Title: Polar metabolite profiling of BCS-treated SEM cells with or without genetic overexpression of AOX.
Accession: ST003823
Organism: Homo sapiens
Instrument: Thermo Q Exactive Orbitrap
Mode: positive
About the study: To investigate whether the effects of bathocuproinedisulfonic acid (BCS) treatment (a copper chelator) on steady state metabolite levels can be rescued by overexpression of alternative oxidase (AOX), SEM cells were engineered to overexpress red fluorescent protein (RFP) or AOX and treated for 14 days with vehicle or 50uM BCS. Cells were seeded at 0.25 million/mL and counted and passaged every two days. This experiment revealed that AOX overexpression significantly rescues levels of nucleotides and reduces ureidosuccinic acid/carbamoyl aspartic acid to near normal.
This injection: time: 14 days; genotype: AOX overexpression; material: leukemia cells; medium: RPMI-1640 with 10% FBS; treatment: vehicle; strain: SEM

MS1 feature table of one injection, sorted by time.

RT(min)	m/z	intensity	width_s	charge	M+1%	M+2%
2.23	517.120	3.3e5	9	-	-	-
2.23	414.297	2.8e5	7	-	-	-
2.23	247.087	2.5e5	7	-	-	-
2.23	346.154	2.5e5	9	-	-	-
2.23	499.098	2.1e5	6	-	-	-
2.23	129.102	1.8e5	106	-	-	-
2.23	327.981	1.7e5	6	-	-	-
2.23	179.091	1.5e5	6	-	-	-
2.23	90.091	1.3e5	100	-	-	-
2.25	223.153	4.3e5	9	-	-	-
2.25	165.102	3.1e5	9	-	-	-
2.25	273.216	2.4e5	6	-	-	-
2.25	267.180	2.0e5	7	-	-	-
2.25	136.112	2.0e5	81	-	-	-
2.25	154.122	1.3e5	15	-	-	-
2.25	157.133	1.1e5	18	-	-	-
2.28	327.199	3.5e5	6	-	-	-
2.28	165.112	2.9e5	4	-	-	-
2.28	155.117	2.1e5	6	-	-	-
2.28	165.031	1.8e5	6	-	-	-
2.28	200.128	1.6e5	15	-	-	-
2.28	158.096	1.1e5	6	-	-	-
2.28	198.112	9.8e4	42	-	-	-
2.30	451.060	4.9e5	7	-	-	-
2.30	251.175	4.3e5	7	-	-	-
2.30	518.003	3.0e5	6	-	-	-
2.30	167.143	2.0e5	6	-	-	-
2.30	152.107	2.0e5	18	-	-	-
2.30	153.102	1.9e5	9	-	-	-
2.30	340.209	1.8e5	19	-	-	-
2.30	128.070	1.0e5	84	-	-	-
2.30	107.070	8.6e4	15	-	-	-
2.33	357.236	5.7e5	7	-	-	-
2.33	260.185	5.5e5	13	-	-	-
2.33	233.124	5.0e5	7	-	-	-
2.33	313.966	4.5e5	6	-	-	-
2.33	179.127	4.0e5	6	-	-	-
2.33	219.056	3.3e5	6	-	-	-
2.33	485.081	3.1e5	6	-	-	-
2.33	265.164	2.8e5	4	-	-	-
2.33	156.080	2.7e5	10	-	-	-
2.33	227.211	2.6e5	7	-	-	-
2.33	216.122	2.5e5	21	-	-	-
2.33	186.112	2.5e5	12	-	-	-
2.33	209.138	2.4e5	12	-	-	-
2.33	298.163	2.3e5	7	-	-	-
2.33	130.086	2.3e5	15	-	-	-
2.33	161.092	2.0e5	6	-	-	-
2.33	156.138	1.9e5	18	-	-	-
2.33	151.086	1.7e5	6	-	-	-
2.33	156.101	1.6e5	24	-	-	-
2.33	136.075	1.6e5	15	-	-	-
2.33	140.107	1.3e5	16	-	-	-
2.33	193.133	1.3e5	16	-	-	-
2.33	168.101	1.2e5	7	-	-	-
2.33	168.138	1.2e5	21	-	-	-
2.33	280.099	1.2e5	7	-	-	-
2.33	260.148	1.2e5	10	-	-	-
2.33	126.091	1.0e5	17	-	-	-
2.33	274.164	9.7e4	12	-	-	-
2.33	151.075	8.4e4	10	-	-	-
2.33	125.059	7.2e4	10	-	-	-
2.35	404.073	5.7e5	7	-	-	-
2.35	149.070	5.2e5	24	-	-	-
2.35	367.003	5.2e5	4	-	-	-
2.35	262.150	5.0e5	4	-	-	-
2.35	174.148	4.9e5	6	-	-	-
2.35	242.174	4.8e5	7	-	-	-
2.35	170.153	4.7e5	7	-	-	-
2.35	177.112	4.2e5	12	-	-	-
2.35	195.076	3.9e5	11	-	-	-
2.35	89.059	3.4e5	15	-	-	-
2.35	341.168	3.4e5	6	-	-	-
2.35	152.143	3.2e5	4	-	-	-
2.35	246.169	2.4e5	6	-	-	-
2.35	305.155	2.2e5	6	-	-	-
2.35	304.108	2.2e5	4	-	-	-
2.35	215.138	1.9e5	4	-	-	-
2.35	194.117	1.9e5	96	-	-	-
2.35	135.116	1.8e5	13	-	-	-
2.35	153.127	1.8e5	6	-	-	-
2.35	471.066	1.7e5	6	-	-	-
2.35	125.107	1.7e5	6	-	-	-
2.35	160.133	1.6e5	21	-	-	-
2.35	185.117	1.6e5	9	-	-	-
2.35	196.169	1.5e5	6	-	-	-
2.35	245.137	1.5e5	6	-	-	-
2.35	244.154	1.4e5	21	-	-	-
2.35	180.138	1.4e5	10	-	-	-
2.35	137.059	1.3e5	7	-	-	-
2.35	201.112	1.2e5	6	-	-	-
2.35	243.054	1.0e5	18	-	-	-
2.35	315.009	8.7e4	9	-	-	-
2.35	171.101	7.4e4	66	-	-	-
2.38	433.029	1.1e5	6	-	-	-
2.40	184.133	3.2e5	11	-	-	-
2.40	137.071	1.8e5	15	-	-	-
2.40	231.169	1.4e5	17	-	-	-
2.40	202.143	1.2e5	11	-	-	-
2.40	211.045	1.0e5	18	-	-	-
